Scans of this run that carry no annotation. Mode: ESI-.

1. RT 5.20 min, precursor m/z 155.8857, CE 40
58.028 = 6% / 84.044 = 6% / 96.044 = 1% / 113.925 = 2% / 139.891 = 12% / 155.886 = 100%

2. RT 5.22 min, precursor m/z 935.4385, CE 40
78.958 = 100% / 140.011 = 8% / 194.023 = 5% / 196.038 = 18% / 270.967 = 11% / 279.233 = 12% / 288.976 = 6% / 439.813 = 5% / 476.279 = 12% / 535.213 = 12% / 551.207 = 6% / 579.199 = 27% / 627.202 = 8% / 843.423 = 15%

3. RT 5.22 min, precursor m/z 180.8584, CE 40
68.994 = 2% / 79.956 = 2% / 92.992 = 2% / 100.108 = 1% / 132.990 = 2% / 136.982 = 3% / 140.995 = 1% / 160.176 = 1% / 160.984 = 2% / 161.001 = 2% / 163.887 = 8% / 164.895 = 4% / 180.858 = 100%

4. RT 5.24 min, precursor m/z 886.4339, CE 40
78.957 = 100% / 99.924 = 34% / 115.919 = 15% / 141.959 = 7% / 152.995 = 13% / 179.891 = 38% / 180.899 = 10% / 196.038 = 8% / 196.894 = 47% / 279.234 = 23% / 542.199 = 21% / 826.391 = 18% / 868.424 = 15% / 886.435 = 24%

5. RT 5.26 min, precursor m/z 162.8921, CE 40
68.994 = 1% / 91.017 = 1% / 92.994 = 8% / 94.992 = 1% / 116.920 = 3% / 116.927 = 1% / 118.923 = 2% / 118.991 = 1% / 135.044 = 1% / 142.992 = 5% / 145.890 = 6% / 162.893 = 100%

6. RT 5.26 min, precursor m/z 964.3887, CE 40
78.957 = 56% / 115.919 = 34% / 146.897 = 7% / 158.974 = 12% / 161.893 = 6% / 162.893 = 35% / 240.860 = 7% / 241.861 = 8% / 242.860 = 46% / 267.893 = 7% / 425.125 = 8% / 604.156 = 17% / 932.230 = 6% / 932.401 = 100%

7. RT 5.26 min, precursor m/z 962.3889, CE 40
78.958 = 60% / 159.893 = 11% / 160.891 = 32% / 239.860 = 18% / 240.860 = 44% / 258.211 = 5% / 279.234 = 11% / 423.122 = 5% / 601.168 = 8% / 602.157 = 14% / 760.091 = 7% / 930.232 = 7% / 930.400 = 100%

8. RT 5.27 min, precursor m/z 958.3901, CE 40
77.074 = 7% / 77.997 = 9% / 78.957 = 65% / 140.899 = 11% / 152.994 = 12% / 156.894 = 55% / 204.825 = 8% / 236.862 = 83% / 239.050 = 9% / 261.892 = 11% / 269.790 = 8% / 322.662 = 9% / 598.160 = 17% / 926.406 = 100%

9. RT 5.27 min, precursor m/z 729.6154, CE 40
52.073 = 75% / 159.035 = 83% / 164.155 = 85% / 216.126 = 83% / 468.323 = 85% / 547.574 = 91% / 629.182 = 100% / 665.595 = 92% / 706.079 = 98%

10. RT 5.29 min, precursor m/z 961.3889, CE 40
78.957 = 57% / 143.899 = 7% / 159.893 = 31% / 205.856 = 7% / 221.783 = 7% / 238.860 = 9% / 239.861 = 46% / 353.999 = 7% / 366.699 = 6% / 457.792 = 7% / 527.466 = 7% / 601.160 = 12% / 873.967 = 8% / 929.402 = 100%

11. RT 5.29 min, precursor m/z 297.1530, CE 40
61.995 = 1% / 62.962 = 3% / 79.956 = 2% / 169.008 = 2% / 175.787 = 1% / 183.011 = 48% / 184.019 = 3% / 197.027 = 4% / 209.003 = 1% / 216.009 = 2% / 228.989 = 3% / 256.983 = 3% / 276.989 = 3% / 297.153 = 100%

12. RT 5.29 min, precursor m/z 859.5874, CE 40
78.958 = 3% / 99.924 = 2% / 115.919 = 100% / 116.927 = 3% / 158.975 = 25% / 161.097 = 2% / 179.984 = 2% / 316.119 = 2% / 345.739 = 2%

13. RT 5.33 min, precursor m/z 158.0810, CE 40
58.028 = 27% / 98.060 = 5% / 99.924 = 3% / 114.091 = 6% / 115.919 = 100% / 116.070 = 31% / 116.927 = 3% / 140.071 = 7% / 141.889 = 3% / 158.081 = 13%

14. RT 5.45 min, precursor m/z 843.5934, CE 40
61.987 = 15% / 69.090 = 7% / 99.925 = 4% / 115.919 = 100% / 116.927 = 4% / 136.948 = 2% / 158.974 = 22% / 640.056 = 2%

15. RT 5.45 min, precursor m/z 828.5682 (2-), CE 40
168.042 = 2% / 224.069 = 2% / 279.233 = 67% / 280.236 = 75% / 281.239 = 26% / 505.307 = 2% / 766.542 = 3% / 767.539 = 7% / 768.548 = 100%

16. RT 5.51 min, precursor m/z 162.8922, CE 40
68.994 = 1% / 69.987 = 1% / 79.956 = 1% / 91.017 = 1% / 92.994 = 8% / 94.993 = 1% / 116.919 = 1% / 118.991 = 1% / 119.049 = 1% / 121.040 = 1% / 135.044 = 1% / 142.992 = 4% / 145.890 = 6% / 162.893 = 100%

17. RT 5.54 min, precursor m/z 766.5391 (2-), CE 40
168.043 = 2% / 279.233 = 100% / 504.308 = 5% / 766.541 = 30%

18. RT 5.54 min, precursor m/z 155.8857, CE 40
58.028 = 5% / 66.091 = 1% / 70.028 = 1% / 84.044 = 4% / 139.891 = 9% / 155.886 = 100%

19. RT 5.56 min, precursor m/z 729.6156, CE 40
153.076 = 99% / 272.210 = 100% / 411.656 = 99% / 435.023 = 96% / 568.523 = 99%

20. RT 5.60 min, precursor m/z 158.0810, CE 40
58.028 = 26% / 98.060 = 5% / 99.924 = 3% / 114.091 = 7% / 115.919 = 100% / 116.070 = 33% / 116.927 = 3% / 140.070 = 7% / 141.889 = 5% / 158.081 = 12%

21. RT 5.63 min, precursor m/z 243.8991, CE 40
61.987 = 100% / 99.924 = 11% / 100.925 = 6% / 115.919 = 16% / 116.927 = 3% / 158.892 = 4% / 159.893 = 68% / 161.892 = 2% / 197.906 = 21% / 199.850 = 3% / 200.851 = 18% / 243.900 = 19%

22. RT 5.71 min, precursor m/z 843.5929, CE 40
61.987 = 9% / 67.901 = 2% / 99.924 = 2% / 115.919 = 100% / 116.927 = 3% / 158.975 = 22% / 483.662 = 2% / 508.521 = 3% / 536.981 = 2% / 711.150 = 3%

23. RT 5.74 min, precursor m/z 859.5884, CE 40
115.919 = 100% / 116.928 = 2% / 158.975 = 26%

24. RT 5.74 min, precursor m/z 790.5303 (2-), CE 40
140.011 = 5% / 241.217 = 7% / 242.221 = 7% / 255.233 = 29% / 279.233 = 38% / 280.236 = 35% / 281.239 = 15% / 283.242 = 8% / 327.233 = 22% / 329.249 = 30% / 330.252 = 44% / 331.257 = 20% / 730.533 = 22% / 790.534 = 100%

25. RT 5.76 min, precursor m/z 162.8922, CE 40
68.994 = 1% / 92.994 = 8% / 94.993 = 1% / 116.920 = 1% / 118.991 = 2% / 135.044 = 1% / 142.992 = 4% / 145.889 = 6% / 148.063 = 1% / 157.876 = 1% / 162.893 = 100%

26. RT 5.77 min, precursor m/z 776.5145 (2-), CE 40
140.010 = 13% / 185.224 = 10% / 267.233 = 33% / 268.236 = 47% / 283.243 = 16% / 284.246 = 13% / 327.233 = 52% / 328.236 = 50% / 329.238 = 21% / 528.732 = 11% / 534.112 = 11% / 776.519 = 100% / 788.379 = 13%

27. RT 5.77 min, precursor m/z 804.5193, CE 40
59.012 = 8% / 71.910 = 7% / 78.958 = 34% / 229.196 = 7% / 283.243 = 28% / 327.234 = 100% / 357.868 = 6% / 458.820 = 8% / 476.209 = 7% / 494.289 = 14% / 804.524 = 56%

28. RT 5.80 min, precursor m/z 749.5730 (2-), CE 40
168.042 = 33% / 169.046 = 7% / 170.047 = 3% / 687.548 = 3% / 688.548 = 8% / 689.553 = 100%

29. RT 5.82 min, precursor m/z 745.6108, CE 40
55.076 = 21% / 70.088 = 34% / 78.958 = 72% / 152.994 = 33% / 254.032 = 29% / 255.234 = 64% / 279.233 = 100% / 327.234 = 51% / 328.238 = 43% / 348.674 = 22% / 350.982 = 23% / 510.686 = 30% / 560.048 = 25% / 699.601 = 46%

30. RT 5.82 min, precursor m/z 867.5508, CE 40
61.987 = 100% / 255.233 = 2% / 478.178 = 2%

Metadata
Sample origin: Mus musculus
MS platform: Thermo Q Exactive Plus Orbitrap
Method: negative ion mode, reversed phase C18
Treatment: transverse aortic constriction
Time: 8 weeks post-surgery
Genotype: hepatocyte-specific Fgf21 knockout (Alb-Cre)
Material: heart
This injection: surgery: TAC
Title: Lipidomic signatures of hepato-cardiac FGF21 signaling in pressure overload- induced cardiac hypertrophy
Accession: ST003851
